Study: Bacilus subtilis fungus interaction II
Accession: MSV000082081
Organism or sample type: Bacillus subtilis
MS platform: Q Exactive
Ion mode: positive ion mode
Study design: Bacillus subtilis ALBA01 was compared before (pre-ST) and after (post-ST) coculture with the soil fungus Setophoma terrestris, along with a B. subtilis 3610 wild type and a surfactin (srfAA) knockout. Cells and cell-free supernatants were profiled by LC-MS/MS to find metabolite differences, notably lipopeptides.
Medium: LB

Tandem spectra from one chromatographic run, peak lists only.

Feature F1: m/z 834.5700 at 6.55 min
productMz=254.102; height=154 / productMz=295.118; height=75 / productMz=338.233; height=68 / productMz=366.227; height=105 / productMz=468.294; height=82 / productMz=580.422; height=76 / productMz=692.548; height=98 / productMz=752.570; height=113 / productMz=774.547; height=174 / productMz=834.567; height=999

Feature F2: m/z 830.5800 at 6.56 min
productMz=242.154; height=211 / productMz=243.138; height=50 / productMz=260.165; height=123 / productMz=270.149; height=209 / productMz=288.158; height=231 / productMz=316.156; height=221 / productMz=334.163; height=196 / productMz=352.177; height=156 / productMz=770.553; height=133 / productMz=830.578; height=999

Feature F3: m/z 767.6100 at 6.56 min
productMz=91.127; height=52 / productMz=169.802; height=53 / productMz=198.975; height=599 / productMz=244.134; height=77 / productMz=259.082; height=57 / productMz=262.145; height=75 / productMz=290.138; height=117 / productMz=308.148; height=999 / productMz=326.161; height=135 / productMz=346.822; height=56

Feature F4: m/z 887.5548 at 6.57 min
productMz=85.028; height=102 / productMz=97.028; height=59 / productMz=365.100; height=21 / productMz=405.132; height=90 / productMz=631.330; height=115 / productMz=645.347; height=403 / productMz=659.352; height=61 / productMz=688.162; height=21 / productMz=775.535; height=42 / productMz=887.556; height=999

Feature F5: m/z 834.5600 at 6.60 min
productMz=208.097; height=203 / productMz=226.108; height=185 / productMz=254.103; height=274 / productMz=259.097; height=253 / productMz=277.107; height=224 / productMz=285.098; height=150 / productMz=295.117; height=312 / productMz=296.121; height=152 / productMz=774.543; height=231 / productMz=834.572; height=999

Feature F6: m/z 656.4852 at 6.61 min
productMz=84.027; height=8 / productMz=265.114; height=9 / productMz=302.100; height=13 / productMz=305.174; height=15 / productMz=320.111; height=53 / productMz=370.233; height=27 / productMz=388.247; height=22 / productMz=432.236; height=171 / productMz=544.361; height=322 / productMz=656.487; height=999

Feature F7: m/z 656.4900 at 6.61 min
productMz=276.121; height=5 / productMz=302.100; height=6 / productMz=305.170; height=7 / productMz=320.112; height=28 / productMz=370.237; height=7 / productMz=388.247; height=19 / productMz=414.227; height=15 / productMz=432.236; height=123 / productMz=544.361; height=219 / productMz=656.487; height=999

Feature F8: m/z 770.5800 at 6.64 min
productMz=158.964; height=50 / productMz=205.086; height=65 / productMz=226.953; height=233 / productMz=233.080; height=57 / productMz=251.091; height=999 / productMz=269.101; height=335 / productMz=311.114; height=69 / productMz=381.226; height=154 / productMz=421.256; height=56 / productMz=422.262; height=61

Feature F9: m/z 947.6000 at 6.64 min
productMz=267.101; height=84 / productMz=285.112; height=238 / productMz=303.122; height=86 / productMz=310.206; height=73 / productMz=313.107; height=116 / productMz=331.118; height=105 / productMz=359.113; height=222 / productMz=377.124; height=261 / productMz=910.786; height=76 / productMz=947.604; height=999

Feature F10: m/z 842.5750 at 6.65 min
productMz=254.154; height=99 / productMz=255.139; height=60 / productMz=272.165; height=75 / productMz=282.149; height=119 / productMz=300.159; height=204 / productMz=346.166; height=234 / productMz=364.176; height=78 / productMz=670.429; height=79 / productMz=782.557; height=161 / productMz=842.576; height=999

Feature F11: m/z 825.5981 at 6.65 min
productMz=276.119; height=124 / productMz=303.207; height=483 / productMz=317.187; height=116 / productMz=317.223; height=392 / productMz=345.218; height=826 / productMz=388.246; height=999 / productMz=389.207; height=144 / productMz=477.319; height=289 / productMz=575.429; height=87 / productMz=825.596; height=682

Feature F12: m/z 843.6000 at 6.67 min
productMz=193.134; height=65 / productMz=219.176; height=50 / productMz=277.155; height=138 / productMz=282.149; height=59 / productMz=300.160; height=76 / productMz=305.150; height=267 / productMz=323.159; height=56 / productMz=761.611; height=122 / productMz=783.585; height=446 / productMz=843.595; height=999
